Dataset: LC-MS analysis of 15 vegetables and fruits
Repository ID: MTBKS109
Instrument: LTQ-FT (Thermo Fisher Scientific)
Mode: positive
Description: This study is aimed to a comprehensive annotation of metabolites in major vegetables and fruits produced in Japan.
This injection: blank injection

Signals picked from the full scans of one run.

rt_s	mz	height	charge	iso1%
6191	482.385	3.3e3	-	-
6193	271.188	6.8e3	-	-
6193	554.463	5.0e3	-	-
6193	412.254	4.4e3	-	-
6193	438.270	3.8e3	-	-
6193	480.320	3.7e3	-	-
6196	466.265	5.2e3	-	-
6198	596.329	3.6e3	-	-
6198	642.631	3.2e3	-	-
6200	510.437	7.9e3	-	-
6200	694.637	5.9e3	-	-
6200	628.355	4.0e3	-	-
6200	1030.709	3.5e3	-	-
6200	420.259	3.3e3	-	-
6202	582.349	5.7e3	-	-
6202	442.265	3.3e3	-	-
6204	736.433	7.3e3	-	-
6204	502.118	7.3e3	-	-
6204	249.206	5.3e3	-	-
6204	938.868	4.7e3	-	-
6204	253.086	4.5e3	-	-
6204	570.313	4.1e3	-	-
6204	462.270	3.8e3	-	-
6204	526.286	3.5e3	-	-
6204	675.550	3.3e3	-	-
6206	502.129	6.8e3	-	-
6206	849.730	6.7e3	-	-
6206	441.870	6.0e3	-	-
6206	327.272	4.2e3	-	-
6206	1004.215	3.5e3	-	-
6209	380.923	5.6e3	-	-
6209	466.411	5.5e3	-	-
6209	596.365	3.7e3	-	-
6209	632.439	3.4e3	-	-
6211	452.395	7.4e3	-	-
6211	632.350	4.9e3	-	-
6211	580.334	3.5e3	-	-
6211	598.541	3.5e3	-	-
6211	1112.765	3.5e3	-	-
6211	638.609	3.1e3	-	-
